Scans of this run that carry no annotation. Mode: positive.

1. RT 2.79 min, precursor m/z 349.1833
strong (>30%): 349.184

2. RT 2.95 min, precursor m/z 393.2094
strong (>30%): 393.209

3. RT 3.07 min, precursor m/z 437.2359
strong (>30%): 437.236
weak (<5%): 437.428

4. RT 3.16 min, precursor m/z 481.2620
strong (>30%): 481.262
weak (<5%): 481.221 481.463

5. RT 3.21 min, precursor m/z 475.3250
strong (>30%): 475.326
weak (<5%): 322.248 435.332 453.344

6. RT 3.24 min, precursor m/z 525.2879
strong (>30%): 525.288
weak (<5%): 525.499

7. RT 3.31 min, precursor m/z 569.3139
strong (>30%): 569.314
weak (<5%): 569.533

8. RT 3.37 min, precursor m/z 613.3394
strong (>30%): 588.410 613.340
medium (5-30%): 548.416 566.428
weak (<5%): 435.334

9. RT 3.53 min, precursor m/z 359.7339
strong (>30%): 247.112 342.185

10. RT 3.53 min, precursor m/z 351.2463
strong (>30%): 96.081 209.873 227.176 247.112 322.249 342.185

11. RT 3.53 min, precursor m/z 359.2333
strong (>30%): 247.112 342.185

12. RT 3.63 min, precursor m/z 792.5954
strong (>30%): 792.596
medium (5-30%): 661.502 774.586
weak (<5%): 322.249 435.335 548.417

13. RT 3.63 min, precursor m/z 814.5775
strong (>30%): 814.578
medium (5-30%): 774.586 792.596
weak (<5%): 661.502

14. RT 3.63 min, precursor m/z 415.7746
strong (>30%): 228.157 237.145 247.112 264.138 265.123 293.685 342.186 344.222 360.196 378.207 415.775
medium (5-30%): 294.186 326.209 350.229 376.171 377.222 406.767

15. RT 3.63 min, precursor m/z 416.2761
strong (>30%): 228.157 237.145 247.112 264.138 265.123 293.685 342.186 344.222 360.196 378.207
medium (5-30%): 294.186 326.209 350.229 376.171 377.222 406.767 416.275

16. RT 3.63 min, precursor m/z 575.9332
strong (>30%): 228.160 322.249 408.289 418.782 435.334 452.358 454.329 529.884 548.416
medium (5-30%): 436.329 565.442 567.426

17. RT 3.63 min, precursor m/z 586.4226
strong (>30%): 228.160 322.249 418.782 529.884 577.419 586.422
medium (5-30%): 408.289 435.334 436.329 452.358 454.329 463.312 548.416 565.442 567.426 577.916

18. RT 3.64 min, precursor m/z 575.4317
strong (>30%): 228.160 322.249 408.289 418.782 435.334 452.358 454.329 529.884 548.416
medium (5-30%): 436.329 565.442 567.426

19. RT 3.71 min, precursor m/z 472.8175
strong (>30%): 237.144 265.122 293.686 378.207 463.312 472.818
medium (5-30%): 228.156 350.228 350.728 360.196 362.230 406.770 463.816

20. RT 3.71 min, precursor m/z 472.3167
strong (>30%): 472.317
medium (5-30%): 228.156 237.144 265.122 293.686 350.228 350.728 360.196 362.230 378.207 406.770 463.312 463.816

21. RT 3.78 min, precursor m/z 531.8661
strong (>30%): 209.165 322.249 435.333 531.867
medium (5-30%): 114.091 226.191 227.176 228.160 321.264 339.275 340.260 341.245 436.320 452.359 453.345 454.327

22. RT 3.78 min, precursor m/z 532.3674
strong (>30%): 114.091 209.165 227.176 228.160 322.249 341.245 435.333 452.359 453.345 532.367
medium (5-30%): 226.191 321.264 339.275 340.260 436.320 454.327

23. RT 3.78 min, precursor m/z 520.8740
strong (>30%): 114.091 209.165 226.191 227.176 228.160 322.249 339.275 435.333 453.345 454.327
medium (5-30%): 321.264 340.260 436.320

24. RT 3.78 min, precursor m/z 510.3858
strong (>30%): 114.091 209.165 226.191 227.176 228.160 322.249 339.275 435.333 453.345 454.327
medium (5-30%): 321.264 340.260 436.320

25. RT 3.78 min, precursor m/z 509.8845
strong (>30%): 114.091 209.165 226.191 227.176 228.160 322.249 339.275 435.333 453.345 454.327
medium (5-30%): 321.264 340.260 436.320

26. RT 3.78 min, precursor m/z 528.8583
strong (>30%): 528.859
medium (5-30%): 519.852 520.357 521.373

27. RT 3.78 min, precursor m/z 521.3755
strong (>30%): 114.091 209.165 226.191 227.176 228.160 322.249 339.275 453.345 454.327
medium (5-30%): 321.264 436.320 521.373

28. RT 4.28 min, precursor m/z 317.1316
strong (>30%): 151.033

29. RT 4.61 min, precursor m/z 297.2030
strong (>30%): 277.148

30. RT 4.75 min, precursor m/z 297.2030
strong (>30%): 277.149

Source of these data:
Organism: Bacillus
MS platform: Waters Vion IMS QTof
Strain: Bacillus phylogenetic group B1
Extract: ethyl acetate
Material: fermentation broth supernatant
Sample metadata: chromatography: Reversed phase; ACQUITY UPLC BEH C18 (50 x 2.1mm,1.7um)
Title: Metabolomics and Molecular Networking-Guided Screening of Bacillus-Derived Bioactive Compounds Against a Highly Lethal Vibrio Species
